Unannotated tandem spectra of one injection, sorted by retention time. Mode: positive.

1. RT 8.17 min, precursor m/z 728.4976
87.0424;6, 99.0791;6, 117.0890;10, 175.0401;3, 175.1338;4, 215.1433;6, 233.1722;7, 255.1482;3, 331.2039;6, 505.3181;3, 724.5977;8, 724.9804;6, 725.4343;6, 725.5024;10, 725.6123;6, 725.8336;4, 725.8624;4, 725.9598;4, 726.0177;27, 726.4623;6, 726.5212;9, 728.4993;100

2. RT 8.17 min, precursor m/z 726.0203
81.0310;18, 115.0750;15, 117.0902;42, 175.1319;21, 221.1364;11, 233.1748;16, 244.1670;21, 273.1839;13, 375.1906;12, 386.7962;11, 389.2582;11, 622.3370;13, 718.0030;16, 718.5132;13, 722.4941;26, 723.3378;12, 723.3922;100, 723.4878;40, 723.6021;44, 724.4012;34, 724.4742;36, 726.0245;48

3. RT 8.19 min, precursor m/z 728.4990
101.0969;3, 117.0871;6, 186.1254;3, 215.1457;4, 233.1761;7, 273.1542;3, 331.2283;4, 389.2561;3, 429.2776;4, 445.2661;3, 563.3838;4, 717.5104;4, 718.0110;3, 724.4748;3, 724.6085;3, 724.9646;5, 725.4683;4, 725.8359;4, 725.9519;4, 726.0145;12, 726.5232;22, 728.4996;100

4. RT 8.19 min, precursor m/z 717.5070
87.0426;14, 117.0898;100, 157.1211;23, 175.1321;62, 186.1277;59, 215.1453;28, 233.1798;28, 239.0164;14, 244.1674;15, 291.2173;16, 302.2163;25, 311.0751;14, 331.7256;15, 389.2452;24, 392.0097;16, 476.3265;18, 505.3415;37, 545.3720;16, 563.3892;22, 621.4238;17, 679.4667;20, 715.5330;23

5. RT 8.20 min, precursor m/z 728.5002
81.0322;2, 117.0899;8, 175.1306;3, 186.1243;4, 215.1457;7, 244.1709;3, 273.1879;4, 302.2047;4, 313.1962;3, 447.2969;3, 505.3398;2, 563.3794;3, 717.5041;2, 718.0099;2, 718.5229;2, 724.6193;2, 724.9715;5, 725.4000;2, 725.4760;6, 726.0203;18, 726.5254;13, 728.5004;100

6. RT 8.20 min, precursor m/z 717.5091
81.0285;22, 99.0782;17, 101.0962;18, 117.0897;100, 157.1039;27, 175.1301;54, 186.1243;45, 215.1463;35, 233.1761;42, 244.1663;40, 270.7115;14, 273.1862;26, 291.2195;17, 299.7328;14, 331.2178;14, 331.7330;20, 389.2526;21, 429.2854;16, 447.2986;23, 487.3296;14, 505.3365;24, 563.3725;23

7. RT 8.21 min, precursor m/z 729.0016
87.0428;3, 117.0888;6, 175.1358;6, 186.1262;2, 215.1451;3, 233.1817;3, 244.1630;4, 273.1887;3, 302.7136;2, 331.2112;4, 389.2553;4, 447.2939;3, 563.3701;3, 621.4259;3, 679.4603;3, 718.0137;2, 725.4620;2, 726.0219;12, 726.5250;12, 727.0215;11, 727.3998;3, 729.0010;100

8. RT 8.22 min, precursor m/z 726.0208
87.0413;17, 99.0794;16, 117.0890;50, 157.1217;14, 175.1326;36, 215.1464;17, 233.1772;25, 273.1888;54, 291.2161;20, 313.1985;15, 331.2059;21, 389.2507;36, 447.2955;16, 563.3770;30, 679.4197;14, 718.0074;16, 723.3905;39, 723.4862;34, 723.5971;21, 724.4003;31, 724.4727;74, 726.0266;100

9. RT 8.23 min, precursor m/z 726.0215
81.0306;20, 115.0770;17, 117.0902;60, 175.1323;47, 215.1448;32, 233.1748;25, 244.1672;20, 273.1895;33, 302.2079;16, 447.2917;19, 621.3293;18, 621.4250;23, 717.5127;33, 718.0143;34, 722.5057;17, 722.5906;28, 723.4031;51, 723.4795;43, 724.0500;18, 724.3864;22, 724.4725;66, 726.0222;100

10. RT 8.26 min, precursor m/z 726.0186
87.0416;19, 101.0932;23, 117.0899;36, 175.1305;19, 233.1758;21, 244.1643;18, 302.2082;19, 389.2555;26, 447.2877;17, 505.3372;18, 563.3812;19, 621.4058;23, 622.4227;24, 717.5084;18, 718.0116;17, 722.5215;19, 723.3915;100, 723.4756;46, 723.5787;25, 724.3845;38, 724.4770;77, 726.0246;85

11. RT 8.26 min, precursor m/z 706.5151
87.0429;42, 99.0790;15, 101.0948;36, 108.0844;21, 115.0735;57, 117.0894;76, 137.1061;67, 157.1240;44, 166.1245;31, 175.1341;100, 195.1494;16, 204.1538;49, 205.1543;15, 233.1738;75, 234.1764;19, 262.1996;37, 291.2150;51, 365.1385;58, 687.4819;25, 703.4495;26, 703.5345;22, 704.5402;18

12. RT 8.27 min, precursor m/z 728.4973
81.0285;2, 117.0896;8, 175.1319;4, 215.1483;3, 244.1665;3, 273.1858;4, 302.2014;3, 331.2304;2, 389.2578;2, 447.2955;5, 505.3378;3, 563.3695;3, 597.2701;3, 621.4243;2, 622.4193;3, 679.4517;3, 718.5159;2, 724.9710;4, 725.4839;5, 726.0189;10, 726.5195;11, 728.4982;100

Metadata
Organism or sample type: Homo sapiens
Acquired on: maXis
Material: feces
Dataset: Danone fermentation study
